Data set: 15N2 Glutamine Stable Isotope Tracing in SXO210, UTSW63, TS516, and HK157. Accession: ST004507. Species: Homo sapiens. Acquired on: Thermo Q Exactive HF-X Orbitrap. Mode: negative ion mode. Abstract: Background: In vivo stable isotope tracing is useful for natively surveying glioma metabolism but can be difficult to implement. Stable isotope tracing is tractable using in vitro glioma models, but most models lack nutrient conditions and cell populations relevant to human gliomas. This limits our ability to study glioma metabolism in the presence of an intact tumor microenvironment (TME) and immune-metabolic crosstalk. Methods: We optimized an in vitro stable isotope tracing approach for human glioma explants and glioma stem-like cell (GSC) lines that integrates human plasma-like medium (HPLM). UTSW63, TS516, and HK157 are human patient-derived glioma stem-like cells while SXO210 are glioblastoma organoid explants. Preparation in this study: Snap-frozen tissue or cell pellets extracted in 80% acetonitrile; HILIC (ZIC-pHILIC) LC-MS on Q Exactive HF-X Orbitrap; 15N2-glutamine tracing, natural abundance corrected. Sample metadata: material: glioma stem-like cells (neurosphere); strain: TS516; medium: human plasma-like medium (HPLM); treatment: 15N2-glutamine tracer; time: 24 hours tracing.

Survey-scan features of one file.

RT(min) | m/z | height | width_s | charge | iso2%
9.23 | 115.999 | 9.7e5 | 19 | 1 | -
9.25 | 96.969 | 6.1e6 | 13 | - | -
9.25 | 229.048 | 4.5e6 | 5 | - | -
9.25 | 212.021 | 1.7e6 | 11 | - | -
9.27 | 346.993 | 1.1e6 | 11 | - | -
9.29 | 101.061 | 1.7e6 | 5 | - | -
9.32 | 165.019 | 1.7e6 | 8 | - | -
9.34 | 168.989 | 5.7e6 | 8 | - | -
9.38 | 229.048 | 2.5e7 | 7 | 1 | -
9.40 | 212.021 | 2.9e6 | 9 | - | -
9.40 | 172.958 | 1.6e6 | 13 | - | -
9.40 | 133.014 | 9.5e5 | 4 | - | -
9.46 | 165.019 | 1.7e6 | 6 | - | -
9.46 | 136.015 | 1.1e6 | 21 | - | -
9.48 | 115.003 | 1.1e6 | 5 | - | -
9.50 | 155.002 | 2.3e6 | 28 | - | -
9.50 | 101.061 | 1.9e6 | 9 | - | -
9.50 | 73.029 | 1.5e6 | 6 | - | -
9.52 | 133.014 | 2.8e7 | 5 | 1 | 1
9.52 | 185.010 | 9.9e5 | 166 | - | -
9.56 | 115.003 | 2.8e6 | 8 | 1 | -
9.56 | 73.029 | 1.4e6 | 5 | - | -
9.56 | 236.988 | 1.3e6 | 11 | 1 | -
9.60 | 172.958 | 1.6e6 | 7 | - | -
9.60 | 73.029 | 1.5e6 | 7 | - | -
9.60 | 565.047 | 1.3e6 | 9 | - | -
9.60 | 362.050 | 1.0e6 | 11 | 1 | 6
9.64 | 165.019 | 1.6e6 | 11 | - | -
9.70 | 96.969 | 1.6e6 | 13 | - | -
9.70 | 73.029 | 1.5e6 | 5 | - | -
9.73 | 172.958 | 2.4e6 | 14 | - | -
9.75 | 73.029 | 1.5e6 | 4 | - | -
9.75 | 185.010 | 9.2e5 | 13 | - | -
9.79 | 168.989 | 5.8e6 | 13 | - | -
9.83 | 73.029 | 1.5e6 | 9 | - | -
9.85 | 141.017 | 2.8e6 | 50 | - | -
9.85 | 119.035 | 2.8e6 | 21 | - | -
9.85 | 96.969 | 1.3e6 | 16 | - | -
9.87 | 165.019 | 1.5e6 | 19 | - | -
9.87 | 136.015 | 8.8e5 | 253 | - | -
9.93 | 168.989 | 5.3e6 | 13 | - | -
9.93 | 185.010 | 9.7e5 | 19 | - | -
9.99 | 73.029 | 1.4e6 | 7 | - | -
10.03 | 229.048 | 2.2e6 | 15 | - | -
10.03 | 73.029 | 1.5e6 | 7 | - | -
10.13 | 185.010 | 9.0e5 | 90 | - | -
10.15 | 168.989 | 4.8e6 | 7 | - | -
10.21 | 172.958 | 2.7e6 | 15 | - | -
10.21 | 119.035 | 2.7e6 | 14 | - | -
10.21 | 73.029 | 1.5e6 | 16 | - | -
10.22 | 141.017 | 3.1e6 | 13 | - | -
10.22 | 165.019 | 1.2e6 | 27 | - | -
10.26 | 212.021 | 1.3e6 | 7 | - | -
10.34 | 88.988 | 1.5e6 | 5 | - | -
10.36 | 96.960 | 1.3e6 | 4 | - | -
10.38 | 73.029 | 1.5e6 | 9 | - | -
10.40 | 303.083 | 5.1e6 | 6 | 1 | 4
10.40 | 285.073 | 2.8e6 | 6 | 1 | 5
10.40 | 304.080 | 1.3e6 | 6 | 1 | -
10.42 | 288.949 | 8.3e5 | 12 | - | -
10.44 | 119.035 | 3.2e6 | 28 | - | -
10.44 | 88.988 | 2.5e6 | 12 | 1 | -
10.44 | 98.956 | 1.3e6 | 3 | - | -
10.44 | 402.047 | 1.1e6 | 6 | 1 | -
10.46 | 96.960 | 3.9e7 | 6 | - | -
10.46 | 194.927 | 6.3e6 | 6 | - | -
10.46 | 168.989 | 5.0e6 | 21 | - | -
10.46 | 401.050 | 4.2e6 | 6 | 1 | 6
10.46 | 174.937 | 2.5e6 | 6 | - | -
10.46 | 216.909 | 2.3e6 | 5 | - | -
10.48 | 252.914 | 1.8e6 | 6 | - | -
10.48 | 98.956 | 1.7e6 | 6 | - | -
10.48 | 118.942 | 8.3e5 | 7 | - | -
10.50 | 96.960 | 4.0e7 | 8 | - | -
10.52 | 291.083 | 9.1e5 | 5 | 1 | -
10.54 | 194.906 | 9.5e5 | 14 | - | -
10.56 | 94.980 | 1.7e6 | 19 | - | -
10.62 | 172.958 | 2.6e6 | 8 | - | -
10.62 | 155.002 | 2.3e6 | 21 | - | -
10.62 | 229.048 | 1.6e6 | 14 | 1 | -
10.62 | 215.033 | 8.6e5 | 93 | - | -
10.63 | 73.029 | 1.5e6 | 14 | - | -
10.65 | 141.017 | 3.1e6 | 18 | - | -
10.65 | 194.905 | 8.2e5 | 8 | - | -
10.69 | 119.035 | 2.5e6 | 7 | - | -
10.69 | 73.029 | 1.4e6 | 5 | - | -
10.71 | 94.980 | 1.7e6 | 7 | - | -
10.71 | 165.019 | 1.0e6 | 15 | - | -
10.77 | 141.017 | 3.0e6 | 9 | - | -
10.77 | 172.958 | 2.7e6 | 6 | - | -
10.77 | 73.029 | 1.5e6 | 4 | - | -
10.79 | 229.048 | 1.5e6 | 12 | - | -
10.83 | 172.958 | 2.7e6 | 7 | - | -
10.83 | 73.029 | 1.5e6 | 19 | - | -
10.85 | 168.989 | 4.6e6 | 7 | - | -
10.85 | 212.021 | 1.2e6 | 12 | - | -
10.85 | 194.906 | 1.1e6 | 5 | - | -
10.87 | 73.029 | 1.5e6 | 4 | - | -
10.87 | 116.928 | 9.5e5 | 18 | - | -
10.89 | 94.980 | 1.7e6 | 7 | - | -
10.95 | 172.958 | 2.5e6 | 11 | - | -
10.95 | 191.019 | 2.3e6 | 5 | - | -
10.95 | 101.061 | 1.9e6 | 55 | - | -
10.97 | 229.048 | 1.4e6 | 11 | - | -
10.99 | 94.980 | 1.5e6 | 5 | - | -
11.03 | 191.019 | 3.4e6 | 7 | 1 | 1
11.03 | 94.981 | 1.5e6 | 11 | - | -
11.07 | 168.989 | 4.6e6 | 11 | - | -
11.07 | 194.906 | 1.7e6 | 11 | - | -
11.07 | 73.029 | 1.5e6 | 5 | - | -
11.07 | 212.021 | 1.2e6 | 19 | - | -
11.07 | 165.019 | 9.5e5 | 19 | - | -
11.12 | 172.958 | 2.4e6 | 8 | - | -
11.20 | 116.928 | 2.4e6 | 13 | - | -
11.20 | 73.029 | 1.6e6 | 15 | - | -
11.22 | 240.870 | 1.4e6 | 11 | - | -
11.22 | 234.872 | 8.8e5 | 11 | - | -
11.24 | 238.870 | 9.9e5 | 11 | - | -
11.24 | 237.871 | 8.8e5 | 11 | 1 | 59
11.26 | 194.906 | 4.0e6 | 13 | - | -
11.26 | 212.021 | 1.2e6 | 7 | - | -
11.26 | 165.019 | 9.7e5 | 30 | - | -
11.32 | 172.958 | 2.2e6 | 8 | - | -
11.34 | 168.989 | 5.2e6 | 6 | - | -
11.36 | 212.021 | 1.2e6 | 23 | - | -
11.46 | 116.928 | 3.6e6 | 15 | - | -
11.50 | 101.061 | 1.7e6 | 7 | - | -
11.50 | 73.029 | 1.6e6 | 23 | - | -
11.57 | 179.014 | 9.7e5 | 53 | - | -
11.61 | 168.989 | 4.8e6 | 35 | - | -
11.63 | 73.029 | 1.6e6 | 12 | - | -
11.67 | 116.928 | 4.8e6 | 16 | - | -
11.67 | 179.014 | 9.6e5 | 6 | - | -
11.69 | 194.906 | 5.5e6 | 16 | - | -
11.77 | 212.021 | 1.1e6 | 28 | - | -
11.79 | 141.017 | 3.2e6 | 59 | - | -
11.79 | 172.958 | 2.1e6 | 6 | - | -
11.79 | 73.029 | 1.4e6 | 8 | - | -
11.79 | 165.019 | 8.2e5 | 6 | - | -
11.87 | 172.958 | 2.0e6 | 6 | - | -
11.89 | 73.029 | 1.3e6 | 6 | - | -
11.91 | 116.928 | 5.5e6 | 15 | - | -
11.94 | 172.958 | 2.2e6 | 12 | - | -
11.96 | 94.981 | 1.5e6 | 5 | - | -
11.98 | 165.019 | 8.1e5 | 7 | - | -
12.02 | 194.906 | 8.5e6 | 12 | - | -
12.02 | 168.989 | 4.4e6 | 11 | - | -
12.08 | 155.002 | 2.2e6 | 11 | - | -
12.08 | 101.061 | 1.8e6 | 18 | - | -
12.10 | 179.014 | 1.4e6 | 25 | - | -
12.14 | 172.958 | 1.7e6 | 8 | - | -
12.18 | 116.928 | 9.8e6 | 5 | - | -
12.20 | 73.029 | 1.5e6 | 6 | 1 | -
12.22 | 168.989 | 5.0e6 | 13 | - | -
12.28 | 272.883 | 2.2e6 | 41 | - | -
12.28 | 195.905 | 1.7e6 | 34 | 1 | 3
12.30 | 194.906 | 1.1e7 | 18 | 1 | 2
12.30 | 73.029 | 1.5e6 | 5 | - | -
12.30 | 179.014 | 1.4e6 | 13 | - | -
12.30 | 117.928 | 1.2e6 | 26 | - | -
12.31 | 116.928 | 1.1e7 | 11 | - | -
12.37 | 141.017 | 3.2e6 | 130 | - | -
12.37 | 73.029 | 1.6e6 | 12 | - | -
12.43 | 221.024 | 9.2e5 | 64 | - | -
12.45 | 168.989 | 4.6e6 | 8 | - | -
12.47 | 172.958 | 1.9e6 | 13 | - | -
12.47 | 94.980 | 1.4e6 | 22 | - | -
12.49 | 116.928 | 7.6e6 | 19 | - | -
12.49 | 73.029 | 1.5e6 | 6 | 1 | -
12.55 | 119.035 | 2.8e6 | 6 | - | -
12.55 | 137.003 | 8.9e5 | 27 | - | -
12.63 | 168.989 | 4.6e6 | 16 | - | -
12.69 | 212.021 | 9.7e5 | 56 | - | -
12.72 | 172.958 | 2.0e6 | 23 | - | -
12.74 | 73.029 | 1.5e6 | 13 | - | -
12.76 | 194.906 | 5.0e6 | 5 | - | -
12.76 | 116.928 | 3.5e6 | 5 | - | -
12.76 | 137.003 | 1.0e6 | 15 | - | -
12.76 | 165.019 | 8.8e5 | 20 | - | -
12.82 | 155.002 | 2.1e6 | 12 | - | -
12.84 | 194.906 | 4.5e6 | 8 | - | -
12.84 | 191.019 | 1.5e6 | 7 | 1 | -
12.86 | 320.062 | 1.2e6 | 11 | 1 | 2
12.86 | 221.024 | 1.1e6 | 26 | - | -
12.88 | 168.989 | 4.5e6 | 9 | - | -
12.98 | 137.003 | 1.1e6 | 13 | - | -
13.04 | 172.958 | 2.0e6 | 18 | - | -
13.04 | 221.024 | 1.2e6 | 9 | - | -
13.06 | 101.061 | 1.8e6 | 16 | - | -
13.09 | 137.003 | 1.1e6 | 5 | - | -
13.09 | 165.019 | 9.3e5 | 28 | - | -
13.11 | 73.029 | 1.4e6 | 7 | - | -
13.15 | 168.989 | 4.5e6 | 21 | - | -
13.21 | 137.003 | 1.1e6 | 7 | 1 | -
13.23 | 73.029 | 1.6e6 | 15 | - | -
13.27 | 194.906 | 3.2e6 | 21 | 1 | -
13.27 | 119.035 | 3.1e6 | 48 | - | -
13.37 | 94.981 | 1.5e6 | 23 | - | -
13.39 | 73.029 | 1.5e6 | 18 | - | -
13.41 | 137.003 | 1.3e6 | 15 | - | -
